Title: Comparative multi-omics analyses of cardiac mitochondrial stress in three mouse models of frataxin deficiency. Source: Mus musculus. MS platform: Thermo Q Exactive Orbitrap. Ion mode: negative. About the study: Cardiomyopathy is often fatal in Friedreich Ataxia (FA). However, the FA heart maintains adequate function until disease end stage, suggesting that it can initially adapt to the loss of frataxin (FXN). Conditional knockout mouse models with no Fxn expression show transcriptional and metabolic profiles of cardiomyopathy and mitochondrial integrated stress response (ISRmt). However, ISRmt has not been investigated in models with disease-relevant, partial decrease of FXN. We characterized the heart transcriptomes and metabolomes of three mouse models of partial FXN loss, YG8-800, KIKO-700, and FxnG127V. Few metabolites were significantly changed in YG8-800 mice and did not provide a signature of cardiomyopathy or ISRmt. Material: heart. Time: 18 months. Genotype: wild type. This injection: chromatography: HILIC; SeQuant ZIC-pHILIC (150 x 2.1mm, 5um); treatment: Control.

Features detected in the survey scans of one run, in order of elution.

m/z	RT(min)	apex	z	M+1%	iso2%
260.072	8.25	5.0e4	-	-	-
116.043	8.25	3.7e4	-	-	-
176.035	8.25	3.4e4	-	-	-
89.007	8.25	3.4e4	-	-	-
395.042	8.25	3.2e4	-	-	-
201.057	8.25	2.5e4	-	-	-
117.075	8.27	1.5e5	-	-	-
352.104	8.27	1.0e5	-	-	-
263.094	8.27	9.7e4	-	-	-
114.936	8.27	9.3e4	-	-	-
387.026	8.27	6.6e4	-	-	-
172.061	8.27	5.5e4	-	-	-
255.108	8.27	5.3e4	-	-	-
223.039	8.27	5.0e4	-	-	-
217.035	8.27	3.7e4	-	-	-
125.900	8.27	3.5e4	-	-	-
138.031	8.27	3.3e4	-	-	-
138.002	8.27	2.7e4	-	-	-
223.020	8.30	2.6e5	1	13	-
225.098	8.30	1.8e5	-	-	-
194.046	8.30	8.3e4	-	-	-
264.052	8.30	7.0e4	-	-	-
146.046	8.30	6.9e4	-	-	-
228.072	8.30	6.7e4	-	-	-
199.170	8.30	5.0e4	-	-	-
140.968	8.30	4.1e4	-	-	-
135.020	8.30	2.9e4	-	-	-
194.906	8.32	2.3e5	-	-	-
282.156	8.32	5.4e4	-	-	-
209.989	8.32	3.4e4	-	-	-
212.979	8.32	3.1e4	-	-	-
85.004	8.32	2.9e4	-	-	-
198.975	8.32	2.7e4	-	-	-
463.010	8.32	2.4e4	-	-	-
253.093	8.32	2.4e4	-	-	-
292.031	8.32	2.3e4	-	-	-
286.974	8.32	2.2e4	-	-	-
208.934	8.34	8.3e4	-	-	-
258.083	8.34	8.0e4	-	-	-
232.979	8.34	5.0e4	-	-	-
340.086	8.34	4.3e4	-	-	-
117.929	8.34	4.2e4	-	-	-
210.931	8.34	3.6e4	-	-	-
134.028	8.34	3.5e4	-	-	-
118.005	8.34	2.7e4	-	-	-
313.114	8.34	2.7e4	-	-	-
504.092	8.34	2.4e4	-	-	-
280.978	8.34	2.4e4	-	-	-
167.021	8.34	2.3e4	-	-	-
234.976	8.34	2.3e4	-	-	-
201.113	8.34	2.1e4	-	-	-
198.075	8.36	2.0e5	-	-	-
174.030	8.36	4.0e4	-	-	-
195.906	8.36	3.7e4	-	-	-
422.089	8.36	3.7e4	-	-	-
137.987	8.36	3.3e4	-	-	-
168.078	8.36	2.8e4	-	-	-
262.955	8.36	2.4e4	-	-	-
83.014	8.36	2.3e4	-	-	-
166.993	8.36	2.3e4	-	-	-
117.069	8.36	2.1e4	-	-	-
134.895	8.38	1.4e5	-	-	-
201.049	8.38	6.6e4	-	-	-
136.891	8.38	4.1e4	-	-	-
434.107	8.38	3.6e4	-	-	-
431.586	8.38	3.3e4	-	-	-
227.015	8.38	3.0e4	-	-	-
132.030	8.38	2.5e4	-	-	-
289.069	8.38	2.2e4	-	-	-
138.056	8.40	2.3e4	-	-	-
180.030	8.40	2.2e4	-	-	-
89.003	8.42	1.3e5	-	-	-
101.061	8.42	4.1e4	-	-	-
187.010	8.42	3.9e4	-	-	-
119.039	8.42	2.9e4	-	-	-
76.012	8.42	2.7e4	-	-	-
172.015	8.42	2.5e4	-	-	-
316.088	8.42	2.3e4	-	-	-
253.031	8.44	2.9e5	1	9	-
282.084	8.44	2.1e5	1	12	-
122.025	8.44	1.6e5	-	-	-
196.059	8.44	9.7e4	-	-	-
256.068	8.44	7.3e4	-	-	-
203.103	8.44	4.6e4	-	-	-
338.071	8.44	4.0e4	-	-	-
184.073	8.44	3.2e4	-	-	-
420.074	8.44	3.1e4	-	-	-
119.030	8.44	2.8e4	-	-	-
147.946	8.44	2.2e4	-	-	-
502.077	8.44	2.1e4	-	-	-
199.033	8.46	8.0e4	-	-	-
364.087	8.46	4.3e4	-	-	-
141.011	8.46	4.0e4	-	-	-
159.077	8.46	3.0e4	-	-	-
280.042	8.46	2.2e4	-	-	-
117.039	8.46	2.2e4	-	-	-
101.981	8.48	4.4e4	-	-	-
121.944	8.48	4.1e4	-	-	-
149.024	8.48	3.6e4	-	-	-
88.012	8.48	3.0e4	-	-	-
201.013	8.48	2.4e4	-	-	-
222.134	8.51	2.9e5	1	9	-
217.083	8.51	1.4e5	-	-	-
271.041	8.51	3.0e4	-	-	-
178.051	8.51	2.8e4	-	-	-
110.001	8.51	2.3e4	-	-	-
151.061	8.53	3.0e5	1	6	6
119.947	8.53	1.3e5	-	-	-
225.994	8.53	4.7e4	-	-	-
211.082	8.53	4.2e4	-	-	-
368.006	8.53	4.2e4	-	-	-
236.980	8.53	3.7e4	-	-	-
187.038	8.53	3.7e4	-	-	-
147.963	8.53	3.3e4	-	-	-
307.997	8.53	2.5e4	-	-	-
228.084	8.53	2.4e4	-	-	-
355.079	8.53	2.2e4	-	-	-
89.046	8.55	1.4e5	-	-	-
235.953	8.55	1.3e5	-	-	-
150.001	8.55	6.2e4	-	-	-
148.970	8.55	5.2e4	-	-	-
109.008	8.55	3.2e4	-	-	-
162.940	8.55	2.8e4	-	-	-
152.002	8.57	3.0e5	1	5	5
286.003	8.57	6.4e4	-	-	-
273.076	8.57	6.0e4	-	-	-
322.114	8.57	4.4e4	-	-	-
175.025	8.57	4.0e4	-	-	-
141.011	8.57	3.8e4	-	-	-
214.057	8.57	3.1e4	-	-	-
450.009	8.57	2.3e4	-	-	-
162.059	8.57	2.2e4	-	-	-
204.000	8.59	9.1e4	-	-	-
168.066	8.59	2.6e4	-	-	-
274.066	8.59	2.3e4	-	-	-
204.026	8.59	2.1e4	-	-	-
189.088	8.61	1.1e5	-	-	-
213.124	8.61	8.6e4	-	-	-
263.117	8.61	4.0e4	-	-	-
290.136	8.61	3.7e4	-	-	-
169.017	8.63	3.0e5	-	-	-
213.013	8.63	2.4e5	-	-	-
270.047	8.63	3.3e4	-	-	-
343.037	8.63	2.5e4	-	-	-
178.978	8.63	2.3e4	-	-	-
210.038	8.65	2.1e5	-	-	-
185.994	8.65	4.6e4	-	-	-
292.041	8.65	4.3e4	-	-	-
366.033	8.65	2.9e4	-	-	-
177.019	8.65	2.3e4	-	-	-
320.062	8.67	8.9e4	-	-	-
302.051	8.67	8.6e4	-	-	-
258.984	8.67	2.9e4	-	-	-
302.000	8.67	2.5e4	-	-	-
321.051	8.67	2.3e4	-	-	-
283.028	8.69	2.6e5	1	15	-
447.034	8.69	5.5e4	-	-	-
108.020	8.69	4.6e4	-	-	-
149.045	8.69	4.5e4	-	-	-
195.044	8.71	2.2e5	-	-	-
280.068	8.71	7.6e4	-	-	-
325.041	8.71	6.0e4	-	-	-
121.039	8.71	5.1e4	-	-	-
135.051	8.71	2.5e4	-	-	-
315.032	8.71	2.3e4	-	-	-
152.023	8.73	1.4e5	-	-	-
303.060	8.73	9.3e4	-	-	-
208.934	8.73	6.4e4	-	-	-
228.000	8.73	6.2e4	-	-	-
89.046	8.75	7.5e4	-	-	-
347.034	8.75	4.1e4	-	-	-
94.030	8.75	3.7e4	-	-	-
203.029	8.75	3.2e4	-	-	-
154.026	8.75	3.1e4	-	-	-
210.931	8.75	3.0e4	-	-	-
177.032	8.75	2.8e4	-	-	-
155.071	8.75	2.6e4	-	-	-
155.010	8.77	1.9e5	-	-	-
210.983	8.77	1.1e5	-	-	-
253.050	8.77	5.7e4	-	-	-
141.011	8.77	4.4e4	-	-	-
109.000	8.77	3.4e4	-	-	-
442.154	8.77	2.4e4	-	-	-
144.045	8.77	2.4e4	-	-	-
225.055	8.79	1.2e5	-	-	-
131.010	8.79	7.2e4	-	-	-
168.989	8.79	3.8e4	-	-	-
155.035	8.79	3.4e4	-	-	-
193.071	8.79	3.1e4	-	-	-
384.112	8.79	2.4e4	-	-	-
127.001	8.81	1.8e5	-	-	-
187.109	8.81	1.6e5	-	-	-
265.030	8.81	7.6e4	-	-	-
362.131	8.81	6.3e4	-	-	-
180.033	8.81	5.3e4	-	-	-
253.093	8.81	4.9e4	-	-	-
278.077	8.81	3.8e4	-	-	-
302.122	8.83	2.4e5	1	12	-
183.027	8.83	1.5e5	-	-	-
300.143	8.83	1.1e5	1	14	-
379.245	8.83	9.8e4	-	-	-
223.093	8.83	7.2e4	-	-	-
461.248	8.83	5.1e4	-	-	-
250.129	8.83	3.8e4	-	-	-
174.012	8.83	3.6e4	-	-	-
360.151	8.83	3.0e4	-	-	-
243.036	8.83	3.0e4	-	-	-
341.219	8.83	2.8e4	-	-	-
622.354	8.83	2.5e4	-	-	-
196.074	8.85	2.0e5	1	7	31
206.103	8.85	1.8e5	-	-	-
381.224	8.85	1.6e5	1	20	-
209.030	8.85	1.1e5	-	-	-
112.988	8.85	1.0e5	-	-	-
144.103	8.85	7.5e4	-	-	-
99.045	8.85	6.7e4	-	-	-
540.350	8.85	6.7e4	-	-	-
190.014	8.85	6.5e4	-	-	-
542.329	8.85	6.5e4	-	-	-
206.030	8.85	4.4e4	-	-	-
272.125	8.85	4.3e4	-	-	-
139.038	8.85	4.1e4	-	-	-
538.370	8.85	3.6e4	-	-	-
463.228	8.85	3.4e4	-	-	-
624.333	8.85	3.1e4	-	-	-
196.011	8.85	2.8e4	-	-	-
377.265	8.85	2.7e4	-	-	-
238.108	8.85	2.3e4	-	-	-
544.308	8.85	2.3e4	-	-	-
194.095	8.85	2.1e4	-	-	-
169.098	8.88	2.1e5	1	10	-
94.980	8.88	1.2e5	-	-	-
187.072	8.88	1.2e5	-	-	-
182.013	8.88	6.0e4	-	-	-
217.119	8.88	4.5e4	-	-	-
204.124	8.88	4.4e4	-	-	-
129.970	8.88	2.9e4	-	-	-
173.056	8.88	2.6e4	-	-	-
190.036	8.90	3.0e5	-	-	-
201.088	8.90	1.2e5	-	-	-
263.097	8.90	9.2e4	-	-	-
130.014	8.90	8.5e4	-	-	-
184.061	8.90	4.7e4	-	-	-
154.062	8.90	4.7e4	-	-	-
171.077	8.90	4.3e4	-	-	-
139.999	8.90	3.5e4	-	-	-
132.066	8.90	3.4e4	-	-	-
154.037	8.90	3.1e4	-	-	-
345.094	8.90	2.8e4	-	-	-
165.040	8.90	2.6e4	-	-	-
228.085	8.90	2.4e4	-	-	-
125.900	8.90	2.2e4	-	-	-
281.108	8.92	1.2e5	-	-	-
118.051	8.92	9.6e4	-	-	-
198.090	8.92	6.9e4	-	-	-
341.171	8.92	6.5e4	-	-	-
208.119	8.92	5.7e4	-	-	-
238.093	8.92	2.7e4	-	-	-
117.039	8.92	2.6e4	-	-	-
343.187	8.94	1.7e5	-	-	-
179.056	8.94	1.5e5	-	-	-
237.098	8.94	1.1e5	-	-	-
155.082	8.94	4.5e4	-	-	-
423.175	8.94	3.9e4	-	-	-
236.077	8.94	3.1e4	-	-	-
384.125	8.94	2.7e4	-	-	-
339.192	8.94	2.7e4	-	-	-
338.073	8.94	2.6e4	-	-	-
354.082	8.94	2.2e4	-	-	-
202.026	8.96	1.6e5	-	-	-
111.045	8.96	2.1e4	-	-	-
215.033	8.98	2.0e5	-	-	-
217.030	8.98	7.1e4	-	-	-
242.052	8.98	5.5e4	-	-	-
272.054	8.98	5.0e4	-	-	-
248.054	8.98	2.1e4	-	-	-
262.069	9.00	2.6e5	1	12	-
217.003	9.00	2.2e5	-	-	-
344.072	9.00	7.1e4	-	-	-
265.044	9.00	6.5e4	-	-	-
246.057	9.00	6.3e4	-	-	-
238.025	9.00	5.1e4	-	-	-
322.078	9.00	4.4e4	-	-	-
284.051	9.00	3.9e4	-	-	-
213.053	9.00	3.4e4	-	-	-
375.104	9.00	3.4e4	-	-	-
383.122	9.00	3.1e4	-	-	-
391.154	9.00	2.9e4	-	-	-
404.081	9.00	2.7e4	-	-	-
236.992	9.02	5.4e4	-	-	-
150.019	9.02	4.7e4	-	-	-
327.129	9.02	3.6e4	-	-	-
299.073	9.02	3.2e4	-	-	-
343.037	9.02	2.8e4	-	-	-
234.976	9.02	2.2e4	-	-	-
156.991	9.04	1.9e5	-	-	-
126.905	9.04	1.6e5	-	-	-
138.023	9.04	5.6e4	-	-	-
168.005	9.04	5.4e4	-	-	-
223.020	9.06	2.3e5	-	-	-
116.972	9.06	2.0e5	-	-	-
365.031	9.06	1.5e5	1	21	16
447.034	9.06	8.0e4	1	22	-
119.947	9.06	5.6e4	-	-	-
284.030	9.06	4.4e4	-	-	-
141.012	9.06	3.3e4	-	-	-
352.092	9.06	2.6e4	-	-	-
178.978	9.06	2.5e4	-	-	-
415.220	9.06	2.2e4	-	-	-
352.104	9.08	9.6e4	-	-	-
176.981	9.08	4.6e4	-	-	-
285.026	9.08	4.2e4	-	-	-
340.987	9.08	2.8e4	-	-	-
529.037	9.08	2.6e4	-	-	-
381.008	9.08	2.3e4	-	-	-
425.040	9.08	2.2e4	-	-	-
92.975	9.11	2.8e5	-	-	-
159.077	9.11	4.0e4	-	-	-
258.984	9.11	3.0e4	-	-	-
261.066	9.11	2.8e4	-	-	-
272.097	9.13	3.3e4	-	-	-
299.006	9.15	4.5e4	-	-	-
310.089	9.15	3.5e4	-	-	-
392.092	9.15	3.4e4	-	-	-
132.066	9.15	3.3e4	-	-	-
124.986	9.15	3.0e4	-	-	-
250.081	9.17	2.5e5	1	10	-
209.969	9.17	1.9e5	-	-	-
253.055	9.17	6.3e4	-	-	-
332.084	9.17	5.5e4	-	-	-
182.950	9.17	4.8e4	-	-	-
211.036	9.17	2.7e4	-	-	-
226.036	9.19	6.6e4	-	-	-
272.972	9.19	3.5e4	-	-	-
316.058	9.19	3.1e4	-	-	-
288.997	9.19	2.7e4	-	-	-
228.033	9.19	2.3e4	-	-	-
174.992	9.19	2.2e4	-	-	-
119.031	9.19	2.2e4	-	-	-
298.956	9.21	1.8e5	-	-	-
206.994	9.21	1.1e5	1	15	-
317.018	9.21	9.5e4	-	-	-
125.991	9.21	5.2e4	-	-	-
79.957	9.21	3.4e4	-	-	-
376.934	9.21	2.6e4	-	-	-
283.035	9.24	4.0e4	-	-	-
189.031	9.24	2.9e4	-	-	-
167.035	9.26	8.6e4	-	-	-
145.062	9.26	6.9e4	-	-	-
442.078	9.26	3.7e4	-	-	-
434.108	9.26	3.4e4	-	-	-
173.093	9.28	3.0e5	1	7	-
139.007	9.28	2.3e4	-	-	-
199.038	9.30	8.9e4	-	-	-
255.096	9.30	4.0e4	-	-	-
381.051	9.30	3.8e4	-	-	-
368.124	9.30	3.2e4	-	-	-
321.043	9.32	1.3e5	-	-	-
200.990	9.32	9.7e4	-	-	-
108.997	9.32	6.3e4	-	-	-
417.571	9.32	4.8e4	-	-	-
450.128	9.32	2.3e4	-	-	-
239.040	9.35	2.9e5	1	7	-
114.031	9.35	1.4e5	-	-	-
193.013	9.35	8.5e4	-	-	-
97.004	9.35	4.9e4	-	-	-
216.992	9.35	3.5e4	-	-	-
195.010	9.35	3.0e4	-	-	-
299.048	9.35	2.9e4	-	-	-
220.032	9.37	7.6e4	-	-	-
158.034	9.37	5.3e4	-	-	-
403.046	9.37	4.9e4	-	-	-
242.014	9.37	4.3e4	-	-	-
337.063	9.37	3.8e4	-	-	-
296.998	9.37	3.5e4	-	-	-
140.010	9.37	3.5e4	-	-	-
202.029	9.37	3.1e4	-	-	-
216.099	9.37	2.2e4	-	-	-
214.995	9.39	8.6e4	-	-	-
419.065	9.39	2.9e4	-	-	-
280.978	9.39	2.6e4	-	-	-
261.022	9.39	2.3e4	-	-	-
463.055	9.39	2.2e4	-	-	-
122.025	9.41	1.8e5	-	-	-
343.025	9.41	2.2e4	-	-	-
171.066	9.43	1.5e5	1	8	-
205.083	9.43	5.3e4	-	-	-
149.987	9.43	4.4e4	-	-	-
244.067	9.46	1.4e5	-	-	-
149.988	9.46	4.5e4	-	-	-
241.093	9.46	4.5e4	-	-	-
173.057	9.46	4.2e4	-	-	-
168.033	9.46	3.6e4	-	-	-
141.011	9.46	3.3e4	-	-	-
218.030	9.46	2.6e4	-	-	-
177.032	9.46	2.5e4	-	-	-
127.076	9.46	2.4e4	-	-	-
175.072	9.48	8.5e4	-	-	-
383.114	9.48	7.9e4	-	-	-
420.145	9.48	3.2e4	-	-	-
